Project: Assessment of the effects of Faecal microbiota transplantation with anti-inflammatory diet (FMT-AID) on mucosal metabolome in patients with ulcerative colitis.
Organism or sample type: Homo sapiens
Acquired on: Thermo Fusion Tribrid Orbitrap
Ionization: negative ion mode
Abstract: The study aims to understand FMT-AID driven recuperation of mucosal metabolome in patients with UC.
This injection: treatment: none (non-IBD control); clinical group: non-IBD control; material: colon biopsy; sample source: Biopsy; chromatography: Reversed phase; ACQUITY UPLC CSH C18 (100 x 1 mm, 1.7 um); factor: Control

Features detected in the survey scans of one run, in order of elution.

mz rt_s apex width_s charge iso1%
424.1372 125 1.0e6 10 1 17
243.0626 127 3.8e7 14 1 10
289.0683 127 3.0e7 16 1 11
306.0585 127 1.7e7 19 1 10
279.0395 127 1.2e7 16 1 10
117.0192 127 2.7e6 9 1 5
319.0789 127 4.3e5 16 1 11
331.0791 127 3.7e5 18 1 14
311.0502 129 1.7e6 14 1 9
333.0947 129 1.4e6 18 1 12
111.0200 129 5.8e5 23 1 4
387.9856 129 3.6e5 14 1 9
302.0459 130 7.0e5 18 1 8
359.0741 132 7.2e5 16 1 14
89.0244 134 6.8e6 7 - -
91.0036 134 2.0e6 11 - -
473.0748 134 4.9e5 12 1 13
91.0035 138 2.1e6 40 - -
103.0400 138 1.1e6 11 1 4
130.0509 138 9.0e5 5 - -
116.9284 139 2.9e6 11 - -
115.0036 139 1.1e6 13 - -
130.0872 139 8.1e5 18 1 7
374.1212 139 3.5e5 11 1 14
130.0509 141 2.9e6 5 1 5
276.0180 141 6.6e5 18 1 7
406.1051 141 6.1e5 14 1 14
360.0996 141 3.2e5 12 1 5
146.9658 143 8.6e5 14 - -
189.0405 143 4.6e5 19 - -
275.0104 143 3.2e5 19 1 7
130.0509 145 3.0e6 5 1 5
88.0403 145 3.6e5 14 - -
89.0243 148 6.5e6 66 - -
207.9313 150 5.9e5 10 - -
115.0036 157 1.6e6 17 1 4
235.9263 157 1.2e6 35 - -
207.9313 157 6.7e5 22 - -
115.0037 160 1.4e6 14 - -
383.1150 160 3.3e5 26 1 16
350.1098 172 1.8e6 70 - -
91.0036 174 1.7e6 10 - -
103.0400 176 1.0e6 12 1 4
611.1459 186 5.1e6 36 1 26
633.1278 188 1.0e6 36 1 22
116.9284 197 2.3e6 10 - -
207.9312 204 7.7e5 61 1 3
273.0732 205 4.8e5 12 1 10
235.9263 211 1.5e6 57 1 4
146.9385 211 3.2e5 89 - -
116.9284 212 2.4e6 12 - -
190.9285 212 6.0e5 89 1 3
145.9307 212 3.2e5 99 - -
89.0243 214 4.5e6 31 - -
91.0035 214 2.0e6 26 - -
174.9561 218 5.8e5 106 - -
112.9855 219 1.2e6 94 - -
312.0955 223 1.8e6 10 1 11
112.9856 223 1.2e6 12 - -
302.0664 223 4.4e5 10 1 10
451.1214 225 1.2e6 10 1 16
329.0856 225 3.7e5 10 1 11
384.0991 226 4.7e5 10 1 14
91.0035 228 1.9e6 35 - -
116.9284 230 2.4e6 26 - -
346.0564 233 1.8e6 23 1 10
347.0405 233 9.2e5 23 1 10
237.0915 233 4.1e5 9 1 8
335.0615 237 2.0e6 16 1 11
267.0741 239 6.1e7 7 1 12
535.1559 239 1.0e7 7 1 24
330.0697 239 1.5e6 12 1 11
303.0508 239 1.5e6 11 1 10
116.9287 239 1.5e6 7 - -
557.1375 239 8.5e5 9 1 18
803.2379 239 6.3e5 5 1 32
411.9967 239 5.1e5 12 - -
135.0313 239 4.8e5 9 - -
365.0510 239 4.7e5 11 1 10
326.0571 239 4.4e5 11 1 11
571.1325 239 4.3e5 9 1 16
550.1665 240 2.4e6 7 1 21
596.1722 240 5.4e5 7 1 20
267.0673 240 3.3e5 9 - -
586.1434 240 3.3e5 7 - -
282.0847 242 7.7e6 9 1 11
350.0722 242 3.3e5 9 1 14
328.0904 242 3.2e5 9 1 10
131.0348 244 1.0e6 7 1 5
89.0242 246 2.7e6 9 - -
444.1374 246 5.4e5 5 - -
490.1429 246 3.1e5 5 - -
302.0520 247 1.8e6 26 1 11
342.0444 247 7.3e5 16 1 10
320.0625 249 4.7e6 19 1 12
235.9260 249 9.9e5 18 1 3
207.9310 249 4.4e5 16 1 3
429.1265 253 1.1e7 7 1 18
497.1140 253 1.0e6 7 1 16
465.1032 253 8.9e5 7 1 16
492.1223 253 6.8e5 7 1 15
475.1323 254 2.4e6 7 1 18
346.0565 254 7.4e5 33 - -
251.0786 254 3.3e5 7 - -
160.8423 258 2.1e6 5 - -
162.8392 258 1.9e6 5 - -
365.1363 258 4.0e5 9 1 16
89.0244 260 1.8e6 10 - -
225.0620 260 5.8e5 12 1 7
279.0396 260 5.1e5 10 - -
548.1053 261 1.8e6 7 1 19
164.0718 265 3.7e6 9 1 10
116.9285 265 2.1e6 17 - -
232.0596 265 9.9e5 10 1 10
277.0870 265 5.0e5 7 - -
474.0745 265 4.1e5 9 1 21
429.0768 265 3.4e5 9 1 18
310.0028 267 5.9e5 10 1 11
261.0557 267 4.4e5 7 1 9
245.1148 267 4.3e5 7 - -
283.0691 268 2.4e6 9 1 11
89.0244 272 2.3e6 43 - -
116.9285 272 1.5e6 17 - -
571.1325 275 9.8e5 5 1 18
587.1275 275 6.3e5 7 1 20
392.1210 277 3.7e5 24 1 15
323.0294 280 7.3e5 47 1 9
190.9286 284 8.6e5 160 1 3
187.1090 284 3.9e5 16 1 9
146.9387 286 4.3e5 158 - -
158.0824 289 4.2e5 9 - -
91.0036 293 1.7e6 26 - -
309.1099 294 4.0e5 7 - -
267.0742 294 3.8e5 7 - -
116.9285 298 1.7e6 23 - -
362.0518 298 9.1e5 50 1 11
235.9265 298 7.5e5 33 - -
218.1038 303 8.0e6 9 1 10
286.0916 303 6.3e5 7 1 10
281.0998 303 5.9e5 7 - -
89.0244 307 2.0e6 33 - -
91.0037 307 1.8e6 14 - -
206.0462 310 4.4e5 7 - -
295.0766 310 3.9e5 5 - -
415.2324 314 5.5e5 9 1 17
572.1167 319 4.4e5 24 1 18
91.0037 320 1.8e6 23 - -
235.9266 320 8.6e5 37 1 4
207.9315 320 3.5e5 157 - -
146.9660 320 3.4e5 66 - -
117.0556 326 1.2e6 7 1 5
203.0829 329 2.7e6 9 1 12
271.0708 329 1.6e6 10 1 13
145.0507 329 6.0e5 7 - -
116.9286 333 2.1e6 9 - -
116.9285 336 2.2e6 45 - -
227.1406 336 7.5e5 19 1 11
186.0563 336 4.0e5 7 1 11
277.0660 338 6.6e5 12 1 12
240.9947 340 1.3e6 7 - -
230.9658 340 4.7e5 7 - -
257.9850 340 4.0e5 7 - -
253.0473 343 2.0e6 9 - -
192.0667 343 3.8e5 7 1 8
181.0509 345 1.7e6 7 1 9
235.9266 347 7.8e5 37 - -
651.0994 347 3.8e5 85 1 18
190.0517 350 1.5e7 14 1 1
191.0544 350 1.3e6 14 - -
259.1306 354 5.5e5 9 - -
381.1138 354 3.5e5 11 1 15
190.0516 355 2.6e7 7 1 10
116.9286 355 2.1e6 25 - -
91.0037 355 1.9e6 39 - -
253.0473 357 3.2e6 14 1 11
226.0281 357 4.7e5 9 1 11
258.0391 357 3.4e5 9 1 12
160.0406 359 2.2e6 7 1 9
204.0306 359 1.6e6 7 1 12
684.3057 359 7.5e5 9 1 33
206.0462 359 3.2e5 11 - -
416.2164 366 1.4e6 9 1 20
259.1306 368 2.5e6 5 1 12
281.1126 368 3.3e5 7 - -
137.0245 369 2.8e6 7 1 8
91.0037 373 1.8e6 10 - -
89.0244 373 1.6e6 9 - -
116.9285 375 2.2e6 17 - -
235.9265 380 7.7e5 9 - -
112.9857 382 1.7e6 70 - -
174.9562 382 8.2e5 291 - -
89.0244 385 1.7e6 17 - -
235.9264 385 7.7e5 66 - -
91.0036 387 2.5e6 10 1 2
221.9472 387 5.5e5 192 1 4
220.0652 389 5.4e5 16 1 7
293.1149 390 8.9e5 7 1 15
116.9284 392 2.2e6 19 - -
89.0243 392 1.7e6 23 - -
91.0036 394 2.1e6 30 - -
116.9285 395 2.2e6 7 - -
112.9856 395 1.6e6 14 - -
252.0881 397 4.2e5 14 1 10
146.9659 397 3.8e5 82 - -
115.9208 399 1.2e6 96 - -
758.8707 402 8.6e5 10 2 78
121.0294 402 4.8e5 10 1 8
89.0243 404 1.5e6 14 - -
661.7838 404 4.6e5 10 2 63
650.7930 406 2.7e6 10 2 66
112.9857 413 1.5e6 7 - -
116.9284 415 2.2e6 31 - -
115.9207 416 1.3e6 23 - -
89.0243 418 1.4e6 47 - -
188.0929 418 1.1e6 10 1 9
91.0036 420 1.9e6 12 - -
259.1304 423 9.3e5 7 1 11
112.9856 429 1.5e6 14 - -
327.0728 432 3.2e5 26 1 15
586.2532 437 1.2e6 5 2 59
394.1628 437 5.1e5 10 1 19
241.1197 439 3.2e5 9 1 12
112.9856 441 1.4e6 19 - -
460.2425 441 7.2e5 10 1 21
115.9207 446 1.6e6 31 - -
131.0713 446 5.4e5 12 1 6
144.0455 448 4.9e5 16 1 9
528.2688 448 4.0e5 9 1 22
495.2109 449 8.2e5 9 1 21
845.8887 451 4.1e5 5 2 86
744.3918 455 7.1e5 10 1 32
116.9284 456 2.2e6 7 - -
89.0244 456 1.2e6 12 - -
91.0036 460 1.8e6 40 - -
112.9856 463 1.4e6 26 - -
616.3328 469 1.3e6 9 1 26
165.0557 469 6.4e5 9 1 8
219.0309 472 3.7e6 13 1 5
183.0664 474 1.0e6 7 1 10
724.3275 474 6.9e5 7 2 72
581.2963 474 3.8e5 5 1 26
449.2054 476 7.6e5 7 - -
173.0820 476 7.1e5 7 - -
165.0194 478 5.4e5 46 1 9
202.1087 479 5.3e6 9 1 9
116.9284 481 2.3e6 28 - -
815.9234 483 5.0e5 5 2 88
116.9284 486 2.4e6 12 - -
515.2847 488 4.8e5 7 1 23
115.9208 490 2.3e6 9 - -
236.0931 490 1.8e6 7 1 14
723.4041 490 1.3e6 7 1 33
130.9442 490 7.8e5 44 - -
713.3756 490 3.9e5 7 - -
151.0401 492 5.1e5 7 - -
740.3943 492 3.6e5 7 - -
91.0036 495 1.7e6 17 - -
767.4304 495 1.2e6 5 1 35
343.1406 495 3.2e5 9 1 15
171.0663 497 8.6e5 17 1 8
115.9208 499 2.7e6 17 - -
811.4568 499 1.1e6 5 1 35
855.4830 502 7.2e5 5 1 37
589.3047 502 6.4e5 7 1 32
112.9856 505 1.6e6 24 - -
187.0977 509 3.1e6 7 1 10
209.0798 509 3.3e5 7 - -
91.0036 510 1.6e6 15 - -
241.0735 512 3.9e5 7 - -
145.0870 514 7.1e5 7 1 7
359.1258 514 3.7e5 7 1 19
116.9284 516 2.6e6 7 - -
112.9856 516 1.6e6 12 - -
115.9208 519 3.0e6 9 1 1
116.9284 519 2.6e6 28 - -
112.9856 521 1.6e6 26 - -
312.9932 521 4.9e5 85 - -
91.0037 523 1.5e6 12 - -
115.9208 524 3.2e6 14 1 1
116.9284 524 2.5e6 10 - -
130.9442 524 9.1e5 34 - -
91.0036 526 1.5e6 26 - -
100.9336 530 1.0e6 96 - -
137.0244 530 9.4e5 29 1 7
130.9441 530 9.3e5 21 - -
134.8946 530 4.4e5 69 - -
405.1929 531 1.7e6 7 1 24
395.1640 531 5.0e5 7 - -
422.1831 533 1.0e6 7 1 22
491.1391 533 7.6e5 7 1 25
201.1134 533 4.0e5 7 - -
115.9208 535 2.9e6 12 1 11
144.9235 535 4.0e5 73 - -
230.9972 536 9.0e5 28 - -
162.8391 542 1.2e6 16 - -
197.8081 542 4.7e5 23 1 2
195.8110 542 3.9e5 23 - -
146.9659 543 4.2e5 35 - -
112.9856 545 1.9e6 7 - -
91.0035 545 1.4e6 94 - -
160.8422 549 1.7e6 19 - -
164.8361 549 5.1e5 19 - -
251.0928 549 5.0e5 7 1 11
170.8709 549 3.8e5 16 - -
112.9855 550 2.7e6 5 1 3
247.0441 550 5.1e5 7 - -
347.2443 550 4.8e5 7 1 19
293.0497 552 6.1e5 7 - -
417.1900 552 4.5e5 7 1 22
112.9854 554 3.3e6 14 1 2
158.9785 554 5.9e5 26 1 3
226.9661 554 3.8e5 24 1 12
242.1763 557 4.4e6 7 1 14
310.1639 557 7.6e5 7 - -
349.2024 557 6.5e5 10 1 20
193.0870 559 1.9e6 7 1 12
313.1197 559 9.1e5 9 1 19
207.1028 563 1.5e6 9 1 13
251.0928 563 1.2e6 9 1 14
351.2185 564 8.4e6 7 1 22
419.2061 564 5.7e6 7 1 23
333.2078 564 9.2e5 7 1 22
329.2339 564 6.0e5 10 1 19
369.2288 564 4.1e5 16 1 19
315.1971 564 4.0e5 7 1 20
112.9856 566 2.9e6 14 - -
353.2339 566 1.7e6 7 1 21
421.2218 566 1.0e6 7 1 22
309.1714 566 3.5e5 9 1 18
170.8709 568 8.3e5 7 - -
172.8679 568 5.8e5 7 - -
180.8997 568 3.9e5 9 - -
420.2515 569 3.2e7 9 1 25
374.2455 569 6.5e6 5 1 22
160.8421 569 2.9e6 12 - -
162.8391 569 2.7e6 12 - -
164.8361 569 8.4e5 12 - -
126.8810 569 5.7e5 7 - -
128.8781 569 3.6e5 7 - -
227.0483 569 3.3e5 7 - -
464.2774 569 3.3e5 7 1 22
410.2226 571 1.1e6 7 1 20
437.2412 571 1.0e6 7 1 20
506.1972 571 8.7e5 9 1 26
375.0531 573 1.3e6 5 - -
329.0475 573 7.3e5 5 - -
311.1867 573 5.7e5 7 1 17
365.0242 573 5.3e5 5 - -
207.1391 573 3.6e5 7 - -
197.8080 575 5.0e5 17 - -
293.1763 576 1.2e7 7 1 19
361.1639 576 2.3e6 7 1 20
309.1712 576 1.7e6 7 1 18
239.1290 576 1.1e6 7 1 14
378.1541 576 1.1e6 7 1 20
236.1056 576 8.7e5 7 1 11
221.1547 576 4.0e5 7 - -
329.1530 576 3.9e5 7 1 16
195.8109 576 3.8e5 17 - -
116.9283 578 2.0e6 16 - -
333.2076 578 1.2e6 9 1 20
405.2653 580 6.6e5 5 1 22
451.2709 580 5.8e5 7 1 24
130.9441 582 2.0e6 17 - -
591.3199 582 1.6e6 7 1 38
395.2446 582 1.3e6 7 1 25
243.1604 582 8.3e5 7 1 14
379.2497 582 5.0e5 9 1 20
146.9658 582 4.3e5 16 - -
431.2213 582 3.7e5 5 - -
115.9207 583 4.0e6 19 - -
116.9282 583 2.5e6 16 - -
459.2033 583 1.2e6 7 1 27
187.1339 583 8.3e5 9 1 11
263.1656 583 4.0e5 7 - -
194.0823 585 1.1e6 7 - -
435.2511 587 2.5e7 7 1 26
471.2280 587 3.3e6 5 1 25
291.1607 587 1.0e6 7 1 18
503.2385 587 6.9e5 5 1 24
498.2467 587 4.1e5 5 1 24
115.9207 590 3.6e6 7 - -
433.2354 590 9.0e5 7 1 24
267.1237 592 6.6e5 7 - -
390.2405 592 6.5e5 5 - -
267.1144 594 1.3e6 7 1 16
333.2076 594 5.2e5 7 1 18
464.3025 594 4.3e5 9 1 24
471.2428 597 7.6e5 85 - -
266.1037 599 3.7e6 7 1 14
277.1812 601 2.1e6 7 1 18
345.1688 601 3.6e5 7 - -
115.9207 604 5.0e6 17 - -
233.1548 604 2.5e6 7 1 16
279.1969 604 2.2e6 7 1 18
116.9282 608 2.8e6 10 - -
453.2866 609 7.2e6 7 1 27
407.2810 609 4.5e6 7 1 26
475.2685 609 1.0e6 7 1 27
443.2579 609 5.4e5 5 1 25
